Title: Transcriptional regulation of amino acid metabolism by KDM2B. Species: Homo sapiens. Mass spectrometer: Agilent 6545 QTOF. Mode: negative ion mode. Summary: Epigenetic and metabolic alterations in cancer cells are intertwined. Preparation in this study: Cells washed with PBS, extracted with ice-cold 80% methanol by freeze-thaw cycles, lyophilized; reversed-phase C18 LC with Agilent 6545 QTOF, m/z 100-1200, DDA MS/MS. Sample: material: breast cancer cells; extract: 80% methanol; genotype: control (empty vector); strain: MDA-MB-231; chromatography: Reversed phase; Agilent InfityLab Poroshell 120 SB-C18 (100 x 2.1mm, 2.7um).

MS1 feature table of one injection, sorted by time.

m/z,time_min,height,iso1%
466.050,1.89,2.5e5,25
240.048,1.89,2.0e5,-
253.981,1.89,1.1e5,-
891.222,1.89,1.0e5,35
243.952,1.89,9.5e4,-
446.063,1.89,9.4e4,-
342.044,1.89,7.9e4,-
913.208,1.89,7.6e4,-
388.066,1.89,7.5e4,-
421.103,1.89,5.4e4,-
490.493,1.89,4.9e4,-
619.153,1.91,1.6e5,43
641.136,1.91,1.1e5,-
358.126,1.91,1.1e5,-
115.039,1.91,1.1e5,-
929.084,1.91,1.0e5,-
200.055,1.91,9.2e4,-
234.060,1.91,5.4e4,-
566.919,1.91,4.8e4,-
441.113,1.92,1.5e5,-
201.967,1.92,1.5e5,-
678.995,1.92,1.2e5,-
225.061,1.92,1.1e5,-
211.996,1.92,9.1e4,-
687.943,1.92,7.0e4,56
273.965,1.92,5.2e4,-
175.041,1.93,3.6e5,-
199.804,1.93,3.4e5,-
337.018,1.93,3.4e5,-
133.013,1.93,3.2e5,-
347.047,1.93,3.0e5,-
176.036,1.93,2.4e5,-
554.123,1.93,2.4e5,28
126.018,1.93,2.3e5,-
657.013,1.93,2.2e5,-
581.109,1.93,1.6e5,-
399.018,1.93,1.3e5,-
98.948,1.93,1.3e5,-
218.066,1.93,1.1e5,-
213.012,1.93,1.1e5,-
419.131,1.93,9.2e4,-
617.075,1.93,9.0e4,-
82.028,1.93,8.5e4,-
205.051,1.93,7.5e4,-
488.043,1.93,7.5e4,-
341.030,1.93,7.0e4,-
600.030,1.93,6.7e4,-
357.002,1.93,6.6e4,-
102.018,1.93,5.9e4,-
172.041,1.93,5.8e4,-
124.006,1.93,5.4e4,-
593.042,1.93,5.3e4,-
219.031,1.93,5.3e4,-
231.030,1.94,2.2e5,-
542.045,1.94,1.6e5,-
207.031,1.94,1.4e5,-
377.036,1.94,1.3e5,-
327.960,1.94,1.2e5,-
440.040,1.94,8.7e4,-
457.101,1.94,8.5e4,-
867.165,1.94,8.5e4,-
94.993,1.94,8.1e4,-
227.960,1.94,7.6e4,-
201.801,1.94,7.0e4,-
403.998,1.94,6.8e4,-
82.953,1.94,6.5e4,-
407.124,1.94,6.5e4,-
521.068,1.94,4.9e4,-
242.028,1.95,1.8e5,-
435.118,1.95,9.9e4,-
595.094,1.96,2.5e5,27
186.996,1.96,1.5e5,-
460.043,1.96,1.4e5,-
845.182,1.96,1.2e5,34
163.004,1.96,6.3e4,-
951.064,1.96,5.0e4,-
658.015,1.96,4.8e4,-
85.028,1.97,1.4e5,-
564.028,1.97,7.0e4,-
410.088,1.97,6.7e4,-
197.025,1.99,2.0e5,-
520.066,1.99,1.8e5,-
292.871,1.99,1.6e5,-
311.086,1.99,1.3e5,-
289.104,1.99,6.6e4,-
264.010,2.00,1.9e5,-
154.927,2.00,1.5e5,-
275.089,2.00,1.0e5,-
253.981,2.00,9.9e4,-
400.079,2.00,6.8e4,-
106.021,2.00,4.7e4,-
258.182,2.01,1.9e5,-
295.094,2.01,1.4e5,-
157.010,2.01,1.2e5,-
245.077,2.01,9.2e4,-
346.162,2.01,7.9e4,-
180.972,2.01,6.4e4,-
485.101,2.01,4.8e4,-
249.055,2.02,2.3e5,-
285.106,2.02,8.4e4,-
253.096,2.02,7.7e4,-
315.096,2.02,5.8e4,-
148.951,2.03,3.9e5,-
655.108,2.03,3.7e5,26
339.081,2.03,2.0e5,-
600.172,2.03,9.3e4,-
789.086,2.03,7.3e4,-
709.122,2.04,4.0e5,30
338.066,2.04,3.9e5,-
649.100,2.04,1.6e5,25
864.643,2.04,1.4e5,74
354.061,2.04,1.3e5,-
731.105,2.04,1.3e5,26
569.557,2.04,1.2e5,40
929.712,2.04,6.6e4,-
585.023,2.04,6.0e4,69
627.139,2.04,5.8e4,-
622.136,2.04,5.7e4,-
917.220,2.06,3.4e5,66
322.071,2.06,2.1e5,-
822.193,2.06,1.5e5,27
928.213,2.06,1.2e5,107
558.566,2.06,1.0e5,75
844.173,2.06,8.6e4,-
717.033,2.06,8.4e4,-
665.062,2.06,7.9e4,-
287.982,2.06,6.3e4,-
800.209,2.06,5.2e4,-
336.087,2.06,4.9e4,-
628.146,2.06,4.8e4,-
292.048,2.07,2.5e5,-
421.083,2.07,1.4e5,-
278.025,2.07,1.3e5,-
529.122,2.07,8.4e4,-
304.061,2.07,7.4e4,-
365.999,2.07,6.2e4,-
273.034,2.07,6.2e4,-
589.531,2.07,6.1e4,-
182.990,2.07,5.9e4,-
126.055,2.07,5.9e4,-
415.076,2.07,5.8e4,-
82.970,2.07,5.7e4,-
291.052,2.07,5.6e4,-
326.049,2.07,5.2e4,-
272.018,2.07,5.1e4,-
210.037,2.08,4.5e5,9
102.054,2.08,2.8e5,-
397.091,2.08,1.8e5,21
224.033,2.08,1.3e5,-
308.015,2.08,1.3e5,-
340.058,2.08,1.1e5,-
267.997,2.08,1.0e5,-
277.086,2.08,7.1e4,-
875.632,2.08,6.5e4,-
214.052,2.09,6.5e4,-
432.127,2.10,4.2e5,23
391.112,2.10,4.1e5,18
413.094,2.10,1.2e5,-
424.137,2.11,2.6e5,25
262.057,2.11,2.1e5,11
212.056,2.11,1.7e5,-
300.025,2.11,1.3e5,-
278.043,2.11,1.3e5,-
150.055,2.11,1.1e5,-
316.042,2.11,1.1e5,-
264.028,2.11,9.6e4,-
299.037,2.11,9.4e4,-
932.215,2.11,8.8e4,18
230.066,2.11,7.9e4,-
542.214,2.11,7.5e4,36
341.039,2.11,7.3e4,-
265.049,2.11,6.7e4,-
325.996,2.11,6.3e4,-
739.974,2.11,5.2e4,-
372.105,2.11,5.0e4,-
331.044,2.11,4.8e4,-
226.071,2.13,4.5e5,10
216.042,2.13,4.2e5,-
110.023,2.13,2.0e5,-
531.108,2.13,1.9e5,22
111.019,2.13,1.7e5,-
205.035,2.13,1.3e5,-
572.118,2.13,9.6e4,27
357.054,2.13,8.2e4,-
228.087,2.13,8.2e4,-
441.081,2.13,7.8e4,-
131.034,2.13,7.5e4,-
451.110,2.13,6.9e4,-
553.090,2.13,6.1e4,-
253.999,2.13,5.3e4,-
586.178,2.13,5.0e4,-
240.051,2.14,4.7e5,10
358.018,2.14,1.4e5,-
346.057,2.14,1.3e5,-
545.101,2.14,1.2e5,29
523.118,2.14,1.2e5,-
457.102,2.14,9.5e4,31
284.041,2.14,5.9e4,-
328.048,2.14,5.0e4,-
418.040,2.15,3.1e5,14
663.116,2.15,3.0e5,25
400.002,2.15,1.5e5,-
410.031,2.15,1.1e5,-
440.021,2.15,1.1e5,-
404.064,2.15,1.0e5,-
498.005,2.15,8.6e4,-
685.095,2.15,8.5e4,-
827.061,2.15,5.4e4,-
282.005,2.15,5.1e4,-
247.039,2.16,1.0e5,-
99.007,2.17,2.9e5,-
294.059,2.17,2.5e5,10
330.035,2.17,9.3e4,-
257.027,2.17,6.3e4,-
185.006,2.18,2.6e5,-
252.098,2.18,2.0e5,13
378.096,2.18,1.2e5,-
214.996,2.18,5.5e4,-
236.978,2.18,4.9e4,-
335.065,2.20,1.0e5,-
522.986,2.20,9.8e4,-
258.146,2.20,5.1e4,-
624.154,2.20,5.1e4,31
286.054,2.21,1.1e5,-
276.025,2.21,9.9e4,10
543.964,2.21,8.5e4,-
259.005,2.21,5.4e4,-
584.141,2.22,2.6e5,24
245.114,2.22,1.7e5,-
144.029,2.22,1.1e5,-
401.061,2.22,9.2e4,-
277.860,2.22,5.8e4,-
325.065,2.23,4.2e5,12
246.017,2.23,3.1e5,-
285.073,2.23,2.6e5,-
190.928,2.23,1.8e5,-
361.042,2.23,7.2e4,-
403.129,2.23,6.5e4,-
147.028,2.25,4.6e5,-
453.066,2.25,8.4e4,15
198.935,2.25,7.8e4,-
206.048,2.25,7.2e4,-
163.005,2.25,5.5e4,-
92.926,2.26,3.2e5,-
94.924,2.26,2.3e5,-
142.995,2.26,2.3e5,-
189.020,2.26,1.7e5,-
154.927,2.26,1.6e5,-
201.801,2.26,1.0e5,-
178.016,2.26,1.0e5,-
207.836,2.26,6.4e4,-
213.888,2.26,6.4e4,-
193.815,2.26,6.1e4,-
205.839,2.26,5.8e4,-
173.005,2.27,1.1e5,-
180.972,2.29,8.1e4,-
401.015,2.29,5.2e4,-
132.945,2.30,1.3e5,-
418.070,2.30,1.0e5,12
678.095,2.30,6.1e4,-
641.192,2.30,5.7e4,30
364.118,2.31,9.5e4,14
795.182,2.31,9.3e4,38
217.118,2.31,6.5e4,-
410.062,2.31,6.3e4,15
400.032,2.31,5.5e4,-
386.095,2.32,2.3e5,34
229.082,2.32,1.5e5,12
139.006,2.33,1.2e5,-
378.097,2.33,9.6e4,-
174.044,2.33,8.7e4,-
356.069,2.33,8.3e4,-
260.045,2.33,7.7e4,-
120.014,2.33,5.2e4,-
160.029,2.33,4.8e4,-
198.074,2.34,3.4e5,8
161.025,2.34,2.0e5,-
276.017,2.34,1.8e5,11
258.146,2.34,1.7e5,16
166.027,2.34,1.3e5,-
513.097,2.34,1.1e5,19
203.034,2.34,8.3e4,-
689.995,2.34,7.6e4,35
361.107,2.34,7.0e4,13
283.164,2.34,6.6e4,17
202.037,2.34,6.2e4,-
234.079,2.34,5.4e4,-
102.955,2.35,4.2e5,-
175.041,2.35,3.9e5,-
164.956,2.35,1.6e5,-
265.988,2.35,6.7e4,-
245.114,2.36,3.1e5,11
218.030,2.36,6.3e4,-
284.026,2.36,5.2e4,-
231.098,2.37,8.6e4,-
190.017,2.38,1.5e5,-
309.109,2.38,1.6e5,17
235.072,2.40,6.4e4,-
246.061,2.41,7.1e4,-
159.009,2.42,4.7e5,-
321.049,2.42,3.9e5,9
451.101,2.42,2.9e5,19
441.073,2.42,2.1e5,-
481.093,2.42,1.2e5,14
443.069,2.42,8.5e4,13
604.907,2.42,5.6e4,-
446.110,2.42,5.0e4,15
767.238,2.42,4.8e4,43
190.928,2.43,1.7e5,-
235.926,2.43,7.3e4,-
195.810,2.44,4.4e5,-
201.801,2.44,6.1e4,-
262.129,2.45,6.0e4,-
160.060,2.47,2.6e5,-
292.043,2.47,7.7e4,13
144.034,2.48,1.2e5,-
88.003,2.48,5.7e4,-
678.095,2.48,5.6e4,23
228.064,2.48,5.3e4,-
192.033,2.49,2.2e5,-
205.051,2.49,7.1e4,-
231.135,2.49,3.5e5,11
198.074,2.49,3.4e5,-
283.164,2.49,6.3e4,-
176.036,2.50,2.9e5,-
276.017,2.50,1.9e5,11
172.061,2.50,1.7e5,-
361.107,2.50,9.4e4,13
203.034,2.50,8.6e4,-
260.045,2.50,8.2e4,-
265.988,2.50,7.2e4,-
284.025,2.50,6.3e4,-
217.034,2.50,5.8e4,-
406.104,2.50,5.0e4,17
579.027,2.51,3.3e5,18
190.997,2.51,2.4e5,-
147.010,2.51,1.7e5,-
174.044,2.51,9.5e4,-
433.193,2.51,9.5e4,16
689.995,2.51,8.6e4,-
251.104,2.51,5.4e4,-
286.054,2.51,5.2e4,-
199.072,2.52,1.2e5,-
162.985,2.52,8.1e4,-
202.037,2.52,6.7e4,-
249.091,2.52,6.2e4,-
162.041,2.53,1.6e5,-
453.075,2.53,6.2e4,15
196.072,2.54,2.0e5,-
174.022,2.56,1.0e5,-
249.055,2.59,7.3e4,-
740.189,2.59,6.9e4,38
305.045,2.61,3.0e5,-
252.088,2.61,6.5e4,-
178.999,2.62,1.7e5,-
164.926,2.62,9.3e4,-
173.006,2.62,8.3e4,-
163.005,2.63,6.4e4,-
133.049,2.64,2.7e5,-
193.015,2.64,6.9e4,-
201.801,2.65,1.9e5,-
180.899,2.65,1.2e5,-
193.815,2.65,1.0e5,-
198.807,2.65,4.7e4,-
277.086,2.66,1.6e5,12
136.908,2.66,5.2e4,-
205.839,2.67,1.9e5,-
223.848,2.67,9.8e4,17
209.833,2.67,6.6e4,-
207.836,2.68,1.9e5,-
364.119,2.68,1.2e5,15
215.868,2.68,6.9e4,-
335.957,2.68,4.9e4,-
213.888,2.69,8.0e4,-
568.138,2.69,5.9e4,34
273.073,2.69,4.9e4,-
317.099,2.71,3.3e5,17
337.044,2.71,1.9e5,-
286.050,2.71,1.4e5,12
414.075,2.73,6.4e4,23
400.080,2.74,3.3e5,14
259.130,2.74,2.3e5,12
436.055,2.74,6.4e4,19
476.076,2.74,6.3e4,-
482.145,2.75,8.1e4,24
174.008,2.77,6.7e4,-
184.060,2.78,7.1e4,-
133.030,2.78,6.9e4,-
129.054,2.79,1.9e5,-
235.072,2.79,5.0e4,-
259.893,2.81,5.9e4,27
102.018,2.82,6.7e4,-
201.123,2.84,1.6e5,-
281.950,2.84,7.6e4,-
174.008,2.84,7.5e4,-
328.117,2.85,1.4e5,14
202.108,2.85,9.1e4,-
219.077,2.87,1.9e5,14
360.128,2.87,4.8e4,-
302.052,2.87,9.1e4,16
